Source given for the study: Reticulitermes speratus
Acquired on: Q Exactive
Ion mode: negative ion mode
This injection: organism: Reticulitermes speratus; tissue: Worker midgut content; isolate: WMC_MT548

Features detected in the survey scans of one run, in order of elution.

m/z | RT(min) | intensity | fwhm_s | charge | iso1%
790.593 | 36.06 | 3.2e4 | 19 | - | -
409.867 | 36.06 | 2.1e4 | 25 | - | -
715.527 | 36.06 | 1.6e4 | 8 | - | -
336.930 | 36.06 | 1.6e4 | 79 | - | -
315.964 | 36.06 | 1.4e4 | 44 | - | -
710.496 | 36.06 | 1.4e4 | 8 | - | -
288.936 | 36.10 | 4.0e4 | 67 | - | -
442.882 | 36.10 | 1.6e4 | 58 | - | -
468.895 | 36.10 | 1.3e4 | 46 | - | -
500.783 | 36.14 | 4.4e4 | 8 | - | -
731.570 | 36.14 | 3.3e4 | 10 | 1 | 48
713.559 | 36.14 | 3.3e4 | 13 | - | -
424.817 | 36.14 | 2.6e4 | 42 | - | -
400.908 | 36.14 | 1.9e4 | 44 | - | -
453.820 | 36.14 | 1.4e4 | 35 | - | -
487.810 | 36.14 | 1.3e4 | 52 | - | -
454.891 | 36.17 | 1.6e4 | 12 | - | -
572.788 | 36.17 | 1.4e4 | 44 | - | -
803.562 | 36.17 | 1.3e4 | 12 | - | -
371.900 | 36.20 | 3.8e4 | 69 | - | -
379.935 | 36.20 | 2.2e4 | 299 | - | -
501.857 | 36.20 | 1.6e4 | 21 | - | -
472.835 | 36.20 | 1.6e4 | 82 | - | -
432.819 | 36.20 | 1.5e4 | 56 | - | -
608.809 | 36.20 | 1.4e4 | 35 | - | -
844.605 | 36.25 | 4.3e4 | 44 | - | -
306.859 | 36.25 | 3.0e4 | 38 | - | -
500.843 | 36.25 | 2.9e4 | 46 | - | -
363.955 | 36.25 | 1.7e4 | 54 | - | -
817.617 | 36.25 | 1.4e4 | 8 | - | -
393.893 | 36.25 | 1.4e4 | 57 | - | -
765.552 | 36.28 | 2.4e4 | 17 | 1 | 56
426.838 | 36.28 | 2.1e4 | 65 | - | -
781.525 | 36.28 | 2.1e4 | 14 | - | -
638.536 | 36.28 | 1.7e4 | 14 | - | -
294.953 | 36.28 | 1.5e4 | 61 | - | -
378.918 | 36.31 | 4.0e4 | 54 | - | -
530.865 | 36.31 | 1.8e4 | 44 | - | -
427.855 | 36.31 | 1.6e4 | 44 | - | -
508.872 | 36.31 | 1.5e4 | 44 | - | -
